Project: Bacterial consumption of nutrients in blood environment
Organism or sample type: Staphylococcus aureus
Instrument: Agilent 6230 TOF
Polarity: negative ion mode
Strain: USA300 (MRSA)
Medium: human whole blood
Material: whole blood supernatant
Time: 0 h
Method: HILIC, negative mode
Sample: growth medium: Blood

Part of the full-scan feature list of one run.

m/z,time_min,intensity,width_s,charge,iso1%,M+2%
312.092,4.64,1.2e4,11,-,-,-
270.053,4.64,1.1e4,57,-,-,-
120.037,4.64,8.4e3,72,-,-,-
855.584,4.64,7.9e3,51,-,-,-
336.927,4.66,2.1e4,59,-,-,-
132.012,4.66,1.5e4,7,-,-,-
256.945,4.66,1.2e4,18,-,-,-
252.015,4.66,1.2e4,30,-,-,-
231.989,4.66,7.7e3,7,-,-,-
216.031,4.66,7.2e3,6,-,-,-
329.089,4.68,4.2e4,12,1,19,-
804.568,4.68,2.7e4,39,1,34,-
242.048,4.68,2.1e4,39,-,-,-
230.000,4.68,1.5e4,15,-,-,-
939.538,4.68,1.0e4,35,1,47,-
313.156,4.68,9.4e3,7,-,-,-
831.588,4.68,6.3e3,27,-,-,-
304.063,4.69,1.9e4,13,-,-,-
400.909,4.69,7.4e3,68,-,-,-
275.945,4.71,1.7e4,52,-,-,-
360.986,4.71,1.4e4,40,-,-,-
186.003,4.71,1.3e4,68,-,-,-
303.070,4.71,1.0e4,15,-,-,-
129.975,4.73,2.4e4,41,-,-,-
223.044,4.73,1.5e4,44,-,-,-
104.954,4.73,1.4e4,72,-,-,-
1116.459,4.73,1.1e4,11,1,64,-
243.036,4.73,1.1e4,37,-,-,-
258.915,4.73,7.2e3,5,-,-,-
365.117,4.73,7.2e3,13,-,-,-
162.962,4.73,6.9e3,23,-,-,-
1094.474,4.74,1.4e4,9,1,58,-
1138.440,4.74,9.0e3,10,1,57,-
311.042,4.76,9.6e3,9,-,-,-
198.956,4.76,6.8e3,12,-,-,-
224.950,4.78,2.2e4,41,-,-,-
294.931,4.78,1.5e4,9,-,-,-
369.106,4.78,7.2e3,9,-,-,-
232.056,4.78,7.0e3,19,-,-,-
678.546,4.79,6.2e3,23,-,-,-
102.957,4.81,3.6e4,82,-,-,-
517.255,4.81,1.1e4,31,1,39,-
257.048,4.81,9.7e3,13,-,-,-
351.054,4.81,7.1e3,12,-,-,-
198.920,4.83,1.3e4,20,-,-,-
830.584,4.83,1.1e4,52,-,-,-
225.058,4.83,7.8e3,9,-,-,-
268.906,4.83,7.1e3,21,-,-,-
162.957,4.83,6.7e3,21,-,-,-
267.001,4.83,6.4e3,8,-,-,-
505.331,4.84,2.8e4,38,1,36,-
204.969,4.84,1.7e4,52,-,-,-
160.960,4.84,1.5e4,47,-,-,-
206.959,4.84,1.3e4,16,-,-,-
153.973,4.84,1.2e4,24,-,-,-
313.159,4.84,1.0e4,7,-,-,-
209.932,4.84,6.8e3,11,-,-,-
238.085,4.84,6.6e3,30,-,-,-
813.470,4.86,3.9e4,17,1,54,22
316.946,4.86,1.2e4,32,-,-,-
235.023,4.86,1.0e4,14,-,-,-
286.028,4.86,9.7e3,20,-,-,-
332.926,4.86,8.6e3,28,-,-,-
128.967,4.86,6.2e3,15,-,-,-
261.045,4.86,6.2e3,11,-,-,-
649.512,4.88,3.6e4,28,1,44,-
170.944,4.88,2.5e4,49,-,-,-
218.961,4.88,1.9e4,45,-,-,-
103.976,4.88,1.3e4,26,-,-,-
677.543,4.88,1.2e4,27,-,-,-
629.380,4.88,9.1e3,35,1,48,-
365.121,4.88,9.0e3,11,-,-,-
198.960,4.88,8.0e3,7,-,-,-
348.925,4.88,7.7e3,23,-,-,-
222.952,4.89,1.9e4,67,-,-,-
220.958,4.89,1.8e4,51,-,-,-
289.948,4.89,1.5e4,31,-,-,-
519.163,4.89,9.8e3,12,-,-,-
306.918,4.89,8.3e3,35,-,-,-
403.262,4.89,7.9e3,47,-,-,-
366.922,4.89,7.0e3,29,-,-,-
279.071,4.91,1.5e4,43,-,-,-
264.937,4.91,1.5e4,55,-,-,-
137.006,4.91,1.1e4,37,-,-,-
425.239,4.91,9.9e3,9,-,-,-
287.950,4.91,9.1e3,32,-,-,-
699.476,4.91,7.8e3,34,-,-,-
315.107,4.91,7.2e3,7,-,-,-
265.043,4.91,6.5e3,4,-,-,-
235.955,4.93,2.8e4,31,-,-,-
350.925,4.93,1.7e4,31,-,-,-
737.452,4.93,1.6e4,39,1,52,-
736.456,4.93,1.4e4,38,-,-,-
541.141,4.93,9.8e3,12,-,-,-
243.037,4.93,9.6e3,18,-,-,-
219.072,4.93,9.4e3,7,-,-,-
391.144,4.93,6.9e3,6,-,-,-
396.147,4.93,6.3e3,10,-,-,-
357.160,4.94,1.7e4,26,-,-,-
334.932,4.94,1.4e4,35,-,-,-
118.925,4.94,1.3e4,29,-,-,-
339.060,4.94,1.3e4,25,-,-,-
160.963,4.94,1.1e4,7,-,-,-
344.149,4.94,1.1e4,31,-,-,-
539.139,4.94,1.0e4,11,-,-,-
374.906,4.94,8.1e3,27,-,-,-
189.005,4.94,7.5e3,5,-,-,-
489.229,4.94,6.6e3,5,-,-,-
162.953,4.94,6.4e3,9,-,-,-
440.120,4.96,1.8e4,15,1,29,-
257.050,4.96,9.4e3,11,-,-,-
226.051,4.96,7.6e3,4,-,-,-
432.890,4.96,6.9e3,48,-,-,-
368.919,4.98,4.2e4,14,1,20,-
356.909,4.98,1.1e4,11,-,-,-
442.186,4.98,6.6e3,4,-,-,-
317.921,4.99,2.5e4,20,-,-,-
189.989,4.99,2.2e4,15,-,-,-
135.894,4.99,2.2e4,20,-,-,-
238.934,4.99,1.6e4,29,-,-,-
256.936,4.99,1.3e4,7,-,-,-
539.238,4.99,1.3e4,9,-,-,-
296.897,4.99,1.1e4,13,-,-,-
321.915,4.99,1.1e4,12,-,-,-
889.590,4.99,8.5e3,12,1,52,-
137.891,4.99,8.4e3,22,-,-,-
349.092,4.99,8.1e3,27,-,-,-
191.986,4.99,7.5e3,5,-,-,-
234.990,5.01,2.4e4,20,-,-,-
348.166,5.01,1.4e4,8,-,-,-
303.921,5.01,9.9e3,15,-,-,-
310.096,5.01,9.7e3,7,-,-,-
232.059,5.01,9.3e3,7,-,-,-
255.047,5.01,7.8e3,10,-,-,-
268.007,5.03,2.8e4,12,-,-,-
364.102,5.03,1.5e4,7,-,-,-
279.142,5.03,1.4e4,12,-,-,-
124.972,5.03,1.1e4,18,-,-,-
258.918,5.03,1.1e4,24,-,-,-
346.080,5.03,1.0e4,15,-,-,-
176.842,5.03,1.0e4,55,-,-,-
240.934,5.03,9.7e3,25,-,-,-
380.089,5.03,8.0e3,9,-,-,-
302.071,5.03,7.8e3,6,-,-,-
257.972,5.03,6.3e3,6,-,-,-
200.019,5.04,3.7e4,12,-,-,-
389.120,5.04,3.6e4,8,1,24,-
362.101,5.04,3.3e4,10,-,-,-
319.917,5.04,3.1e4,15,-,-,-
779.206,5.04,2.4e4,12,1,31,-
276.915,5.04,2.0e4,7,-,-,-
326.123,5.04,2.0e4,16,-,-,-
301.926,5.04,1.7e4,20,-,-,-
216.919,5.04,1.7e4,15,-,-,-
271.069,5.04,1.6e4,14,-,-,-
221.992,5.04,1.5e4,11,-,-,-
728.209,5.04,1.4e4,12,-,-,-
375.174,5.04,1.1e4,9,-,-,-
769.178,5.04,9.9e3,13,-,-,-
878.191,5.04,9.7e3,9,-,-,-
524.326,5.04,8.6e3,31,-,-,-
130.952,5.04,8.1e3,12,-,-,-
380.194,5.04,7.7e3,8,-,-,-
278.902,5.04,7.6e3,9,-,-,-
847.195,5.04,7.5e3,6,-,-,-
298.091,5.04,6.6e3,5,-,-,-
764.479,5.04,6.6e3,24,-,-,-
320.917,5.04,6.3e3,8,-,-,-
487.130,5.04,6.2e3,15,-,-,-
176.053,5.06,2.3e4,19,-,-,-
288.061,5.06,1.8e4,11,-,-,-
665.214,5.06,1.8e4,13,1,35,-
820.232,5.06,1.4e4,9,1,43,-
270.060,5.06,1.3e4,11,-,-,-
203.080,5.06,1.3e4,9,-,-,-
1094.474,5.06,1.0e4,10,1,60,-
428.150,5.06,8.4e3,7,-,-,-
366.989,5.06,7.6e3,6,-,-,-
1138.437,5.06,6.9e3,6,-,-,-
798.250,5.08,3.7e4,9,1,32,21
307.993,5.08,2.1e4,11,-,-,-
174.076,5.08,1.9e4,9,-,-,-
309.031,5.08,1.7e4,10,-,-,-
997.235,5.08,1.1e4,7,-,-,-
204.972,5.08,9.9e3,9,-,-,-
286.143,5.08,9.1e3,16,-,-,-
1116.456,5.08,8.5e3,12,-,-,-
225.009,5.08,7.8e3,10,-,-,-
856.209,5.08,7.7e3,8,-,-,-
289.053,5.08,7.7e3,7,-,-,-
103.001,5.08,7.5e3,18,-,-,-
346.152,5.08,6.8e3,9,-,-,-
266.079,5.09,3.3e4,10,-,-,-
164.070,5.09,2.4e4,15,-,-,-
306.007,5.09,1.6e4,11,-,-,-
309.107,5.09,1.4e4,14,-,-,-
442.072,5.09,1.4e4,9,-,-,-
333.066,5.09,1.2e4,13,-,-,-
369.064,5.09,1.1e4,10,-,-,-
412.174,5.09,1.0e4,9,-,-,-
196.032,5.09,7.3e3,18,-,-,-
231.948,5.11,3.5e4,4,-,-,-
478.069,5.11,1.6e4,6,-,-,-
456.089,5.11,1.4e4,6,-,-,-
174.984,5.11,9.2e3,8,-,-,-
500.049,5.11,8.7e3,5,-,-,-
71.014,5.11,8.3e3,10,-,-,-
800.268,5.11,7.8e3,10,-,-,-
381.007,5.11,6.6e3,6,-,-,-
264.991,5.11,6.3e3,7,-,-,-
264.000,5.13,1.5e4,13,-,-,-
411.163,5.13,1.5e4,10,-,-,-
250.093,5.13,7.0e3,9,-,-,-
323.049,5.14,2.2e4,8,-,-,-
129.020,5.14,8.3e3,15,-,-,-
762.472,5.16,3.0e4,32,1,57,-
492.085,5.16,2.1e4,5,-,-,-
180.064,5.16,2.0e4,14,-,-,-
248.048,5.16,1.9e4,21,-,-,-
165.019,5.16,1.8e4,22,-,-,-
383.133,5.16,1.6e4,6,-,-,-
470.103,5.16,1.6e4,7,-,-,-
379.168,5.16,1.3e4,7,-,-,-
514.064,5.16,1.2e4,4,-,-,-
508.064,5.16,8.2e3,5,-,-,-
177.063,5.16,7.3e3,12,-,-,-
319.106,5.16,6.2e3,6,-,-,-
330.117,5.18,3.7e4,15,-,-,-
341.122,5.18,3.0e4,9,-,-,-
216.036,5.18,1.5e4,5,-,-,-
279.990,5.18,1.3e4,9,-,-,-
310.099,5.18,1.2e4,10,-,-,-
262.054,5.18,1.2e4,29,-,-,-
304.021,5.18,1.1e4,9,-,-,-
206.002,5.18,9.9e3,7,-,-,-
237.086,5.19,3.9e4,48,-,-,-
373.116,5.19,2.5e4,13,-,-,-
204.004,5.19,2.3e4,11,-,-,-
812.267,5.19,2.3e4,10,1,37,-
320.009,5.19,2.0e4,9,-,-,-
190.069,5.19,1.6e4,16,-,-,-
1049.721,5.19,1.3e4,11,1,75,-
834.248,5.19,1.1e4,11,-,-,-
375.032,5.19,8.3e3,4,-,-,-
512.270,5.21,3.0e4,10,-,-,-
359.044,5.21,2.7e4,9,-,-,-
407.153,5.21,2.3e4,9,-,-,-
604.311,5.21,1.8e4,7,-,-,-
448.226,5.21,1.7e4,9,-,-,-
194.047,5.21,1.6e4,6,-,-,-
522.072,5.21,1.5e4,5,-,-,-
242.045,5.21,1.3e4,5,-,-,-
340.145,5.21,1.3e4,7,-,-,-
124.980,5.21,1.2e4,6,-,-,-
534.257,5.21,1.2e4,5,-,-,-
266.005,5.21,1.1e4,9,-,-,-
282.020,5.21,1.1e4,5,-,-,-
590.305,5.21,1.0e4,9,-,-,-
506.330,5.21,9.5e3,7,-,-,-
745.537,5.21,8.9e3,6,-,-,-
289.947,5.21,7.5e3,5,-,-,-
903.608,5.21,6.7e3,4,-,-,-
322.006,5.23,3.8e4,8,-,-,-
318.112,5.23,3.1e4,9,-,-,-
484.119,5.23,3.1e4,6,-,-,-
184.019,5.23,2.8e4,8,-,-,-
230.009,5.23,2.5e4,20,-,-,-
697.115,5.23,2.4e4,6,-,-,-
486.253,5.23,2.4e4,8,-,-,-
244.023,5.23,2.1e4,7,-,-,-
456.232,5.23,1.8e4,9,-,-,-
719.097,5.23,1.7e4,5,-,-,-
324.009,5.23,1.4e4,4,-,-,-
176.087,5.23,1.4e4,6,-,-,-
192.028,5.23,1.3e4,4,-,-,-
846.569,5.23,1.3e4,4,-,-,-
544.055,5.23,1.0e4,5,-,-,-
385.172,5.23,9.6e3,4,-,-,-
130.956,5.23,8.9e3,5,-,-,-
220.074,5.23,7.3e3,8,-,-,-
171.064,5.23,6.8e3,15,-,-,-
521.261,5.24,3.8e4,7,-,-,-
122.969,5.24,2.8e4,14,-,-,-
636.323,5.24,2.6e4,7,1,46,-
231.932,5.24,2.5e4,6,-,-,-
408.177,5.24,2.0e4,7,-,-,-
1021.605,5.24,9.9e3,12,-,-,-
129.024,5.24,8.9e3,6,-,-,-
279.139,5.26,3.7e4,10,-,-,-
477.255,5.26,3.5e4,8,-,-,-
309.112,5.26,2.3e4,8,-,-,-
398.165,5.26,2.1e4,8,-,-,-
130.086,5.26,2.0e4,11,-,-,-
571.302,5.26,1.9e4,6,-,-,-
585.311,5.26,1.3e4,11,-,-,-
266.110,5.28,3.9e4,8,-,-,-
388.170,5.28,3.9e4,5,-,-,-
357.161,5.28,3.6e4,9,-,-,-
314.102,5.28,3.2e4,13,-,-,-
264.119,5.28,3.2e4,7,-,-,-
380.183,5.28,2.6e4,8,-,-,-
283.087,5.28,2.4e4,6,-,-,-
372.210,5.28,2.3e4,8,-,-,-
517.224,5.28,2.3e4,4,-,-,-
429.226,5.28,2.2e4,5,-,-,-
620.322,5.28,8.8e3,5,-,-,-
602.288,5.29,3.7e4,7,-,-,-
197.042,5.29,3.5e4,8,-,-,-
208.972,5.29,3.4e4,18,-,-,-
225.079,5.29,3.1e4,5,-,-,-
282.087,5.29,2.4e4,5,-,-,-
412.178,5.29,2.3e4,10,-,-,-
456.223,5.29,2.2e4,6,-,-,-
257.068,5.29,2.0e4,5,-,-,-
756.408,5.29,1.6e4,7,1,62,-
138.859,5.29,1.3e4,9,-,-,-
749.381,5.29,1.2e4,4,-,-,-
629.367,5.29,1.2e4,12,-,-,-
543.270,5.29,1.2e4,6,-,-,-
341.133,5.31,4.0e4,4,-,-,-
278.125,5.31,3.1e4,11,-,-,-
335.085,5.31,2.9e4,7,-,-,-
479.250,5.31,2.5e4,5,-,-,-
303.087,5.31,2.5e4,5,-,-,-
402.161,5.31,2.4e4,4,-,-,-
243.168,5.31,2.3e4,12,-,-,-
511.242,5.31,2.0e4,6,-,-,-
243.098,5.31,1.9e4,6,-,-,-
606.345,5.31,1.8e4,6,-,-,-
499.233,5.31,1.6e4,7,-,-,-
524.258,5.31,1.6e4,7,-,-,-
545.282,5.33,4.3e4,12,-,-,-
221.091,5.33,4.2e4,6,-,-,-
274.137,5.33,1.8e4,4,-,-,-
273.078,5.33,1.7e4,6,-,-,-
424.196,5.33,1.4e4,4,-,-,-
509.260,5.33,1.3e4,4,-,-,-
210.884,5.33,1.3e4,4,-,-,-
471.254,5.34,3.9e4,6,-,-,-
159.074,5.34,3.9e4,5,-,-,-
365.129,5.34,3.8e4,4,-,-,-
327.203,5.34,3.6e4,4,-,-,-
308.146,5.34,3.6e4,4,-,-,-
362.193,5.34,3.3e4,4,-,-,-
887.470,5.34,3.1e4,6,1,61,-
170.023,5.34,2.8e4,9,-,-,-
529.289,5.34,2.8e4,5,-,-,-
72.009,5.34,2.8e4,5,-,-,-
197.962,5.34,2.6e4,11,-,-,-
175.070,5.34,2.6e4,4,-,-,-
202.018,5.34,2.5e4,4,-,-,-
284.157,5.34,2.2e4,6,-,-,-
205.082,5.34,2.0e4,6,-,-,-
313.118,5.34,2.0e4,5,-,-,-
272.157,5.34,1.6e4,4,-,-,-
669.401,5.34,1.2e4,6,-,-,-
355.164,5.34,1.1e4,5,-,-,-
269.112,5.36,2.6e4,8,-,-,-
204.967,5.36,2.0e4,10,-,-,-
116.071,5.36,1.7e4,5,-,-,-
220.958,5.36,1.5e4,5,-,-,-
307.997,5.36,9.7e3,4,-,-,-
296.087,5.38,2.3e4,4,-,-,-
231.944,5.38,2.2e4,5,-,-,-
206.958,5.38,1.5e4,7,-,-,-
154.974,5.38,1.3e4,186,-,-,-
252.045,5.38,1.1e4,6,-,-,-
511.959,5.38,7.4e3,6,-,-,-
129.975,5.39,3.1e4,12,-,-,-
581.524,5.39,1.3e4,10,1,54,-
126.987,5.39,1.2e4,7,-,-,-
145.975,5.39,1.1e4,5,-,-,-
177.065,5.39,9.9e3,8,-,-,-
65.999,5.39,8.9e3,11,-,-,-
443.971,5.39,6.8e3,6,-,-,-
958.969,5.39,6.2e3,44,-,-,-
279.070,5.41,8.1e3,6,-,-,-
647.932,5.41,7.3e3,8,-,-,-
715.918,5.41,6.9e3,11,-,-,-
578.868,5.43,1.4e4,94,-,-,-
115.919,5.43,1.4e4,79,-,-,-
672.858,5.43,1.2e4,23,-,-,-
510.880,5.43,9.8e3,94,-,-,-
57.976,5.43,9.5e3,24,-,-,-
84.009,5.43,8.8e3,17,-,-,-
876.827,5.43,6.6e3,38,-,-,-
651.872,5.43,6.6e3,91,-,-,-
740.849,5.44,9.1e3,43,-,-,-
808.837,5.44,8.5e3,42,-,-,-
181.976,5.46,1.4e4,166,-,-,-
145.922,5.46,1.3e4,16,-,-,-
855.834,5.46,7.1e3,89,-,-,-
238.929,5.46,7.1e3,8,-,-,-
643.414,5.46,6.6e3,39,-,-,-
116.926,5.48,8.7e3,31,-,-,-
821.845,5.48,7.2e3,24,-,-,-
521.912,5.51,1.8e4,106,1,41,-
711.219,5.51,7.6e3,11,-,-,-
725.875,5.54,1.6e4,85,-,-,-
962.827,5.56,2.3e4,78,-,-,-
